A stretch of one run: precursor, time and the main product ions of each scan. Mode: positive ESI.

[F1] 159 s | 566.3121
127.0857 6
155.0800 9
169.1343 100
197.1304 31
254.1474 5
263.1620 6
282.2165 5
310.2135 5
312.1677 8
329.1951 11
338.1344 58
339.1365 10
402.1561 5
409.2065 31
410.2497 7
437.2009 22
438.2072 10
446.2711 16
446.7744 4
450.2490 4
525.3148 32
526.3180 6

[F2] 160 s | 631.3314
120.0795 9
137.0603 12
189.0873 8
266.1131 29
267.1140 9
329.1970 20
337.1881 60
364.1879 8
364.6901 10
365.1838 15
366.1802 16
394.2132 13
422.2042 100
423.2047 45
444.2165 24
507.2920 8
518.2659 9
535.2842 8
585.2298 8
612.7305 9
614.3140 9
629.3426 9

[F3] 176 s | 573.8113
110.0716 33
116.0714 100
127.0885 7
183.1489 8
187.1080 91
188.1133 10
215.1025 23
216.0991 6
229.1537 11
251.1475 14
252.1567 10
354.6680 6
365.1977 9
441.1633 7
449.2182 7
458.1923 12
461.2894 8
478.2799 8
494.2420 19
495.2377 7
526.2502 8
571.2731 11

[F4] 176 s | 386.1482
81.0748 7
91.0518 12
93.0717 5
109.0767 5
119.0408 8
128.1032 11
136.0621 100
188.9867 6
215.1429 5
216.1190 5
226.0842 9
232.1034 5
240.1413 5
240.8480 6
243.1156 9
251.8959 5
255.0439 6
256.8593 5
267.0676 6
287.2035 5
322.0551 7
355.1380 6

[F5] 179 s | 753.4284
81.0354 17
86.0988 22
130.0548 16
156.0776 24
197.1318 36
229.1548 100
258.1098 55
302.1327 15
310.2150 16
349.9938 15
367.2340 21
437.1983 17
454.2434 18
455.2347 19
497.3161 16
624.8782 54
625.3760 36
707.2846 18
729.9384 20
731.9257 23
744.9173 32
753.4289 48

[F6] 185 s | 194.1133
84.9627 12
95.0510 12
98.0579 13
107.0489 93
107.9506 12
108.0532 10
131.0884 9
133.1001 8
135.0440 100
136.0473 9
136.9321 13
137.0573 12
143.9014 10
147.0356 12
150.0615 9
154.0593 13
160.9037 11
162.0270 11
167.0007 9
168.9164 9
168.9424 10
194.1158 27

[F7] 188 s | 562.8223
86.0984 10
98.0638 12
101.0744 22
116.0692 11
132.0695 11
171.1525 23
187.1084 10
187.1443 10
195.1135 10
199.1441 35
233.1699 18
245.1124 100
265.1881 10
342.1851 27
343.1837 18
355.1653 13
358.2215 12
386.1693 18
447.9194 10
455.2578 11
560.1825 13
561.2902 12

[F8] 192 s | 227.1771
81.0672 7
83.9314 7
86.0971 100
101.9485 9
111.9826 7
114.0912 16
118.9432 10
126.9390 8
128.9387 7
130.0672 7
134.0150 7
136.9361 11
137.9651 8
138.0414 11
145.9268 8
146.8910 8
154.1603 44
155.0007 10
187.0796 7
196.9216 8
207.9436 6
227.1808 14

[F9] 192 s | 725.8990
86.0958 16
119.0868 15
148.0634 14
173.0826 12
217.1360 23
245.1154 100
263.0287 13
296.2010 11
352.7184 12
367.2167 14
402.1729 12
408.2275 12
413.0230 13
419.4191 12
504.0880 13
549.9411 16
583.3199 38
584.3279 15
585.0409 13
613.5834 23
682.3809 14
723.4282 12

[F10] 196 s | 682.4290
86.0964 100
87.1015 17
183.1471 16
185.1648 47
211.1443 40
213.1224 14
213.1596 26
231.1705 86
404.7276 25
405.2299 19
441.3054 41
461.2795 16
462.7744 14
496.7947 16
510.8018 85
511.3098 56
511.8000 29
553.3530 17
553.8500 27
567.3483 24
619.5179 16
682.4283 28

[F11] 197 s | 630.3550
115.0875 5
142.0909 7
187.1060 32
215.1030 4
229.1552 100
230.1578 14
237.0817 4
238.9646 4
310.1330 5
365.1959 5
407.0294 4
424.1308 4
429.8928 6
448.2298 4
458.1919 5
494.2230 4
505.5239 4
521.7338 4
531.7524 5
571.2695 4
597.3580 4
607.3138 5

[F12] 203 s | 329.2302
84.9612 7
93.0713 8
109.0672 6
132.0127 7
136.0730 7
144.9846 12
167.0002 10
170.0956 6
172.0035 8
172.9535 9
189.9711 6
198.9316 8
224.0341 6
228.0643 7
234.0697 6
237.8776 12
245.0584 7
268.9259 8
279.9174 9
295.1838 9
327.1167 7
329.2297 100

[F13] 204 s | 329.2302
76.0213 7
84.9628 8
126.0408 12
138.0005 7
152.0783 10
155.0125 9
158.1211 10
163.0111 9
168.9141 8
177.9253 8
184.8745 8
201.0972 9
218.8613 7
218.9893 8
224.8759 10
225.0731 9
248.0583 8
280.0609 9
304.0701 9
319.1425 10
327.1187 10
329.2287 100

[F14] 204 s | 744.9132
104.0150 11
169.1355 54
197.1287 14
229.1544 100
338.1440 16
339.1357 25
390.2023 12
409.2039 18
410.2081 20
435.0621 14
437.2032 50
438.2116 23
441.7660 11
459.1775 11
498.2240 12
607.3068 19
610.0615 11
619.0668 11
629.9999 11
641.8478 12
654.3809 18
664.0721 11

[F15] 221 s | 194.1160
79.0564 9
85.9486 10
97.9928 7
101.9505 6
107.0492 100
109.9535 6
113.9465 8
125.9127 8
126.9317 7
135.0450 99
136.0452 6
141.0174 8
145.0208 7
150.0382 7
152.9015 8
165.9120 7
169.9262 8
170.9141 7
172.9554 7
173.9719 8
188.9268 10
194.1187 16

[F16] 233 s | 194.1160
82.9333 5
84.9599 6
98.0579 11
107.0500 44
108.0437 6
110.0600 7
112.9930 6
113.9661 8
117.0078 7
117.9373 6
118.9246 6
135.0447 100
136.0451 11
137.0973 7
138.9699 6
147.9241 7
148.9138 5
152.9021 11
153.9606 9
154.9414 10
165.0068 6
175.0434 5

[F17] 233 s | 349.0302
80.9466 8
84.9592 13
94.0645 13
117.0957 9
139.0048 8
157.0739 7
168.9602 6
182.0269 100
192.0374 11
201.0530 13
224.0224 8
234.9724 11
246.0293 6
258.9318 8
259.0541 12
279.0400 7
290.8636 8
299.0839 9
313.8394 6
334.3654 7
347.2229 8
349.0257 31

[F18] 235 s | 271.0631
84.9639 13
97.9909 22
128.9401 9
140.0773 10
147.1202 10
153.0205 33
157.9442 9
170.0603 8
177.9396 12
186.2246 10
188.9143 9
192.8909 8
193.0269 12
193.9299 8
196.9559 12
197.0161 20
199.0735 8
210.9460 11
218.0404 10
242.9711 12
254.0686 9
271.0616 100

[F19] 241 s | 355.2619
79.0527 12
93.0742 24
106.0775 14
109.0995 13
119.0014 12
123.1088 13
133.0983 20
149.0628 13
173.1306 17
175.1539 12
199.1514 22
209.1285 16
210.1286 14
213.1703 14
223.1488 12
228.1661 14
233.0702 13
255.2290 12
272.9327 20
293.0811 15
315.2239 19
355.2603 100

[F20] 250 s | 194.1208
83.0868 6
92.0580 8
93.0669 6
97.9893 5
100.9894 7
107.0497 34
118.9168 10
129.9491 8
130.0681 3
132.9250 13
135.0456 100
136.0467 15
136.9262 6
152.0788 7
154.9405 6
160.9340 9
170.9162 7
186.0381 6
188.9240 9
190.0851 6
194.1203 5

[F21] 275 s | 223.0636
84.0797 24
84.9610 55
85.9357 20
86.9930 29
98.1000 29
98.9875 21
105.0352 23
107.0460 21
126.9692 28
136.9268 36
138.9649 42
144.9839 24
149.0197 29
154.9431 41
159.9459 27
169.0366 33
170.9264 21
191.0006 100
207.0298 99
209.0180 69
210.0146 41
211.0163 24

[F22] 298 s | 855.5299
110.0724 8
227.1075 11
245.1571 8
354.2556 8
355.2640 26
431.2810 7
432.2851 10
443.1816 8
445.1618 7
445.4073 7
446.2057 7
447.2492 46
448.2408 23
450.9884 7
465.2530 65
466.2475 13
483.2673 13
484.2690 8
670.2881 8
727.8324 8
758.8726 9
855.5309 100

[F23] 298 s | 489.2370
80.9481 40
209.1441 13
211.1459 16
213.1661 14
262.0942 13
337.2558 14
351.1696 16
355.2614 23
361.1263 14
396.7570 14
411.2210 29
429.2348 68
431.2756 100
432.2722 31
433.2360 31
447.2415 82
448.2345 14
453.2554 47
465.2507 84
466.2560 16
467.1492 15
483.2621 30

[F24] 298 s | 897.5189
80.9487 5
187.1436 4
356.2823 4
373.2483 4
431.2762 14
432.2854 4
447.2363 6
453.2550 11
469.1089 4
487.2924 8
489.2336 100
490.2407 22
491.2313 28
492.2381 6
522.2312 4
549.7334 4
650.3697 5
684.8738 4
724.5758 3
827.3127 4
856.5330 4
857.5258 4

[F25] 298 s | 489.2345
80.9482 58
82.9452 16
95.0838 13
199.0550 12
213.1635 15
218.1619 13
254.2048 12
355.2640 20
403.9734 12
411.2177 14
423.7362 12
429.2330 31
431.2720 100
433.2449 41
434.2444 26
439.9709 12
447.2381 65
448.2440 16
453.2583 37
454.2624 16
465.2520 86
483.2563 21

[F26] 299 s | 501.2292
94.0712 14
133.1001 11
271.0783 11
325.3168 13
337.1313 10
355.2646 16
356.2668 11
407.1721 21
408.1649 17
409.1836 51
410.1736 22
411.0983 11
411.7307 10
427.1845 26
429.1992 15
438.2455 10
445.2035 20
453.2572 100
454.2653 14
456.2451 18
465.2473 17
499.1917 13

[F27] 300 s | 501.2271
133.1012 18
185.1304 13
264.0844 16
290.0781 12
349.0683 16
355.2584 26
362.1721 13
368.2192 16
370.0773 13
381.1901 14
386.1752 17
407.1663 28
409.1817 100
424.1668 13
427.1923 84
437.1741 13
438.2462 15
444.1972 14
445.1992 18
447.2020 14
453.2585 65
454.2763 14

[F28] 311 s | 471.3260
159.1182 14
211.0403 10
247.0579 9
249.0566 10
263.0581 13
271.0476 10
271.0830 12
315.8778 10
325.2190 16
332.9449 10
334.1300 12
351.3303 17
368.8094 12
377.3193 13
377.8371 11
385.1952 12
386.8019 9
387.1455 10
391.8087 14
399.2998 10
462.0009 11
471.3244 100

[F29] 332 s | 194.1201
76.9475 6
84.9609 6
107.0500 41
108.0522 14
118.9201 9
135.0442 100
136.9530 8
138.0451 7
140.9207 5
140.9500 7
149.0572 6
151.9409 5
152.9050 7
152.9567 5
154.0780 5
166.0967 4
167.9186 6
168.9514 6
170.0186 4
170.9111 8
184.8828 6
192.1012 7

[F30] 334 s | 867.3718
168.1635 6
175.0334 4
179.0091 4
226.9526 5
257.9236 4
297.0259 4
379.7733 4
401.7722 5
448.2925 5
452.8111 5
453.1697 100
454.1656 13
455.1613 13
456.4894 4
478.8536 4
560.2472 4
571.3047 4
582.7338 4
585.2154 5
609.3326 4
680.5876 4
817.3770 4

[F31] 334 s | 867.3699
119.0908 5
294.1595 6
322.8848 4
415.1878 5
429.9447 5
437.1949 10
453.1675 100
454.1815 19
455.1699 10
457.9317 4
495.4851 4
524.6251 7
537.2966 5
571.0647 4
603.0173 4
604.7999 5
622.0266 5
624.3763 4
673.6178 4
692.9862 4
748.0489 5
808.9392 5

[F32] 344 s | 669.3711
99.9886 8
159.1187 8
197.1339 7
213.0113 10
330.3279 10
348.0088 9
381.1489 8
398.2157 10
454.8027 8
490.9171 9
493.9364 8
506.7115 8
534.7313 9
540.9454 8
579.2991 13
597.0292 8
602.9807 8
603.2186 8
607.3710 8
622.0270 9
633.0296 8
669.3661 100

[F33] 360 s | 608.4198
135.1238 3
153.0889 4
195.1357 3
221.1560 6
235.1601 3
249.1820 3
275.2034 6
302.2227 4
321.2578 5
339.2625 5
357.2810 100
358.2838 29
413.2317 5
421.2826 5
431.2471 19
432.2502 10
449.2605 29
450.2598 8
451.2558 3
467.2697 11
468.2765 5
587.1501 3

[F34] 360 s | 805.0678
357.2785 7
413.2673 4
415.2823 100
416.2868 23
433.2929 21
434.2969 5
608.4178 4

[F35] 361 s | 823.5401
95.0841 12
278.0819 11
364.0320 11
383.1336 9
411.1952 12
415.2814 13
431.2413 14
432.2508 11
433.2976 13
435.0957 9
449.2512 33
450.2656 8
467.2683 17
581.4266 9
650.8483 11
672.2986 9
701.6102 9
720.9872 10
722.3043 9
723.7829 12
724.2903 9
823.5293 100

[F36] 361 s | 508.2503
274.0432 9
286.2689 9
298.9284 9
312.8759 10
314.0754 8
357.2792 18
371.8097 9
395.2116 9
403.9740 9
406.2193 9
411.1936 15
413.1974 12
413.2390 13
415.2833 11
431.2475 100
432.2463 37
447.2172 15
449.2586 56
450.2647 33
457.2707 10
467.2668 35
468.2684 10

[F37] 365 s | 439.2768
105.0321 12
115.9613 9
116.9923 9
125.0039 8
133.9707 14
140.9599 8
185.9685 9
195.0968 11
207.0354 9
222.9607 11
239.9244 8
258.9229 10
267.1205 8
297.1046 9
341.8372 10
345.0941 8
347.9598 12
351.1147 9
352.2487 26
353.2614 12
392.8838 8
439.2820 100

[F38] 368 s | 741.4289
128.9647 6
186.9430 7
214.8719 7
254.8390 7
307.0595 7
308.8512 6
351.3469 5
353.9020 6
354.9390 7
413.2165 7
433.8223 6
529.7580 5
534.1678 8
549.4443 9
550.7760 6
571.5316 6
580.1591 7
671.3926 8
692.8742 6
737.4882 11
738.5009 14
741.4312 100

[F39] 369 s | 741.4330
76.9343 5
80.9501 5
121.9604 5
128.9523 4
153.0101 5
158.9626 5
291.7012 5
349.0497 4
351.8497 5
363.1008 4
416.1539 4
428.8196 4
457.7655 4
499.9803 5
510.9146 5
543.7849 5
579.9010 4
648.4039 4
738.4725 5
738.5064 6
739.5252 11
741.4312 100

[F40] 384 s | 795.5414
117.9559 7
162.0175 6
162.9445 6
227.1109 7
243.0555 7
312.2964 13
315.1784 6
317.1864 5
328.9768 6
375.2313 6
403.4145 8
429.8699 7
441.2155 6
538.5212 50
539.5206 10
561.0029 7
593.1552 7
697.0054 6
703.2525 7
730.4131 5
752.1395 5
795.5414 100

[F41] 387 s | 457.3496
86.0969 13
138.9878 6
149.9844 6
158.9761 7
173.0438 6
175.9946 6
184.0750 16
184.8880 7
197.0571 7
208.9794 8
255.0088 9
255.0319 8
268.9731 6
341.0327 6
343.2155 8
345.2493 10
354.3312 7
359.1680 7
395.0370 8
450.1306 6
455.1523 6
457.3481 100

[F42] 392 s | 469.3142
102.0578 7
117.0387 7
171.0148 6
183.1034 3
184.8870 11
203.9148 8
209.1609 5
214.9287 3
216.9257 6
269.0750 6
292.9126 5
306.1187 7
331.1420 8
331.2217 5
343.2206 7
354.9984 5
375.2401 6
394.2607 5
397.2551 15
413.2040 5
467.4723 8
469.3115 100

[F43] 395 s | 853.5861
76.9336 8
126.0569 14
138.0563 14
144.0672 17
150.1029 7
184.0739 43
184.8910 7
186.0756 27
204.0928 22
205.0915 9
218.0769 7
282.2825 7
419.0769 11
450.3831 7
533.6083 9
599.7375 7
601.2815 8
602.7258 7
648.6254 7
669.5952 8
757.1453 9
853.5865 100

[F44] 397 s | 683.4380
80.9490 12
104.1064 11
168.1101 11
184.8931 9
239.0871 10
262.9165 10
338.9684 12
355.2651 11
359.2204 9
385.1802 9
419.2215 9
432.2313 9
432.7529 9
458.1685 9
542.3121 10
545.6804 9
612.4196 12
655.0402 10
661.4633 12
680.4578 10
681.3513 13
683.4318 100

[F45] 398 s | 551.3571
91.0542 5
156.9587 5
163.0762 6
169.0816 6
184.0598 5
184.8969 6
197.0774 5
205.9537 7
207.0985 5
249.1156 5
264.2716 8
265.7794 5
269.1262 6
271.0035 6
287.1570 5
326.7955 5
343.1357 5
385.6825 6
465.2282 5
468.2738 6
549.4383 6
551.3561 100

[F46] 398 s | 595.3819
88.0751 6
105.0471 7
136.1188 6
158.9536 9
164.9157 6
167.0144 8
174.9406 7
183.0143 10
184.0769 6
260.0005 6
264.2741 11
291.1974 6
321.2020 6
360.3435 6
389.3020 6
399.3364 8
419.1697 9
454.2791 6
506.0737 8
581.3431 6
592.5866 11
595.3842 100

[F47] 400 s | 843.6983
86.0966 4
103.0777 3
184.0744 100
185.0776 7
204.0892 4
368.9915 4
377.7686 5
418.1679 3
577.3350 4
624.3038 3
636.3063 3
656.5929 13
657.5892 11
658.6055 8
780.5866 13
780.6432 4
781.6062 13
782.5882 8
821.3376 4
839.5746 3
839.6643 13
840.6835 5

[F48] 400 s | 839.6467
86.0954 13
146.9837 12
184.0736 100
185.0712 12
306.0310 8
343.2148 6
351.9428 6
397.7616 7
523.2862 6
579.1484 6
652.5995 13
653.6099 8
656.5985 64
657.5953 21
658.6088 13
780.5867 95
781.5844 26
782.6011 13
783.6021 7
784.5890 8
822.4073 9
837.4616 6

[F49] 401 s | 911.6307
90.9800 4
150.0494 4
156.9493 6
164.9222 5
184.0741 10
312.1561 6
346.0166 5
347.2531 4
348.2163 5
506.3345 4
534.2245 4
551.0629 6
552.6048 4
555.8065 8
570.6303 5
619.0841 4
623.7275 4
642.7278 4
780.6025 12
781.5900 9
873.6071 5
911.6251 100

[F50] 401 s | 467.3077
81.0320 10
133.0854 10
155.0056 11
155.0745 9
167.0311 8
179.0987 10
194.1536 13
194.9295 10
202.0310 10
212.2397 17
230.0458 10
244.0807 10
255.0724 11
258.2426 12
302.8568 12
329.2043 9
354.7394 10
382.7640 15
389.2540 9
445.1368 9
447.3417 12
467.3075 100

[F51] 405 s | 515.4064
83.0608 100
84.0616 8
96.0768 9
102.0958 12
107.9678 9
109.1096 10
149.1295 10
160.9309 10
184.8823 15
225.2150 11
228.2343 16
256.2619 24
257.2657 10
258.2725 11
283.2647 46
284.2606 17
285.2965 10
316.1253 8
422.7518 9
455.3343 11
480.3373 10
512.5043 38

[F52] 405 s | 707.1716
82.9459 8
95.0854 7
158.9633 7
184.0747 22
184.8963 6
185.0625 6
191.0254 7
275.2820 6
293.1956 6
299.0691 6
337.1849 7
343.7762 5
356.0751 7
415.1623 8
457.2874 5
511.2228 9
520.5220 6
582.2526 6
585.0734 6
621.7163 6
685.5671 6
707.1703 100

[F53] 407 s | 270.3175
83.0860 4
143.0011 5
155.0217 5
164.1535 5
170.9791 3
184.2034 7
186.2232 38
187.2208 3
198.8804 3
198.9975 4
218.8625 4
254.2567 5
270.3146 100

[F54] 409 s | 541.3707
88.0778 5
123.1167 5
143.0932 5
177.0263 5
200.9508 8
223.0647 7
224.8840 5
252.2810 7
252.8791 9
253.2747 5
256.2570 10
264.2698 43
269.0296 5
284.0737 6
290.0457 6
366.9863 7
384.2519 5
407.2338 9
412.2273 6
463.2558 8
469.3076 9
541.3703 100

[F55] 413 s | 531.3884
78.9872 6
83.0597 6
97.1027 8
117.9585 5
163.1463 5
164.1069 5
180.8933 5
186.8797 5
189.9892 6
192.9953 5
201.9196 5
260.8626 5
283.2579 7
293.1093 7
311.2941 5
316.2780 6
363.0464 5
372.1521 6
423.3543 6
430.7774 5
511.4075 5
531.3853 100

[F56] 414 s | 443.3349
95.0847 3
125.0098 2
167.0335 3
181.0824 2
224.9337 3
249.1143 3
251.0890 2
287.1270 3
290.9844 4
313.1909 1
340.2855 2
341.2821 1
359.0326 3
385.2658 3
386.2859 3
400.1384 5
400.2234 1
440.2735 2
440.4734 3
441.2538 2
443.3351 100

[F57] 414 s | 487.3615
80.9475 10
90.9775 6
99.0785 10
180.0329 8
256.2552 7
279.9494 7
284.1661 10
343.2247 7
349.2163 7
351.3050 7
379.7864 9
387.1831 11
396.2184 7
403.6609 9
413.8192 7
417.2155 12
432.2556 11
443.2130 8
443.3210 8
445.2419 7
484.4956 7
487.3612 100

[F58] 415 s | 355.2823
90.9785 5
91.0547 7
95.0210 6
95.0865 9
96.9940 5
118.9791 7
125.0014 7
142.9929 6
148.0844 7
151.1095 6
153.1026 6
157.1054 11
161.1331 6
163.1462 5
210.1921 5
228.2666 5
267.1188 6
275.1847 6
285.0687 6
295.1183 6
336.2859 9
355.2811 100

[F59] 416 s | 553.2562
80.9478 6
82.9472 3
137.0556 3
162.9062 3
184.0724 4
203.1320 4
233.0814 3
241.1053 3
242.1154 3
242.8549 6
268.2919 3
280.2993 4
311.2803 3
321.2099 4
362.9243 3
419.1689 4
468.2914 4
499.3401 3
550.6254 24
551.3683 5
551.6251 14
553.2558 100

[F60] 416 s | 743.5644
80.9475 3
85.1053 2
101.0616 1
104.1066 1
166.0970 1
185.1405 1
256.1937 2
263.9828 1
281.1045 1
325.1361 1
333.2093 1
345.7746 1
399.3379 1
433.4139 1
435.2788 1
467.3304 2
472.3491 2
542.1192 2
679.4020 2
683.5021 2
741.5616 3
743.5665 100

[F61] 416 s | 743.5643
80.9484 1
175.1614 1
184.8930 1
205.1385 1
264.2743 1
302.8303 1
325.2127 1
360.3228 1
435.3730 1
441.2029 1
446.3060 1
512.3439 1
549.9980 1
558.4786 1
560.9962 1
605.5578 1
666.4420 1
683.4962 1
740.5535 1
741.4879 1
741.5611 1
743.5650 100

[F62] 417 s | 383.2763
91.0557 7
111.0442 8
137.0584 7
153.0207 6
173.0082 11
177.0050 5
179.0687 5
181.0602 7
213.1609 5
223.0978 5
223.1458 5
233.2296 6
241.0679 8
281.1123 5
294.1757 5
317.1926 7
324.3223 7
367.2098 5
368.2038 5
381.2674 6
381.3259 8
383.2751 100

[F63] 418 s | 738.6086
145.1224 100
146.1249 9
153.1685 10
184.0739 68
203.0777 15
241.8472 11
250.8848 9
263.1180 11
291.2016 9
313.2726 9
325.1635 10
336.1405 11
356.1525 13
427.2597 12
442.8212 11
479.9959 9
599.3590 13
670.0891 12
691.5084 11
735.4855 27
735.5443 11
736.5182 15

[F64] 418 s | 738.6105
85.0665 11
102.0677 10
122.0631 9
145.1218 100
146.1263 8
146.9837 9
158.9665 13
165.0948 11
184.0756 51
185.0689 10
219.0180 11
387.2490 9
412.8975 10
437.8143 9
438.2524 9
517.3215 11
675.4851 11
675.6833 10
683.4969 14
694.5167 9
729.4218 9
735.5201 48

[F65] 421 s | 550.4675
102.0691 52
122.0306 48
137.0556 46
149.0064 46
149.0633 45
170.0132 52
206.0262 51
210.1822 72
226.8787 47
238.2206 43
248.2456 49
252.2671 100
264.2732 57
277.1501 47
281.0552 48
296.3363 43
299.3590 41
315.2705 44
451.2955 43
506.3228 64
514.4725 51
548.3932 40

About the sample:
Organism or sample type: Treponema denticola
Mass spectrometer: maXis
Study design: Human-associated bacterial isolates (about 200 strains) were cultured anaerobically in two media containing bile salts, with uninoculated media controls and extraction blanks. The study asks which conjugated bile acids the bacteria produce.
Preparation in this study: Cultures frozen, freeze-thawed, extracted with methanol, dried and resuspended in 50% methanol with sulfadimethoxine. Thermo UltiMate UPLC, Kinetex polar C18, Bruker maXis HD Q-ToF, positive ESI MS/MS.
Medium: fecal culture medium with bile salts
Strain: Treponema denticola AL_2
Time: 72 h anaerobic incubation
Method: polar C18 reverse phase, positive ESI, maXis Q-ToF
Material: bacterial culture
Extract: methanol
Study: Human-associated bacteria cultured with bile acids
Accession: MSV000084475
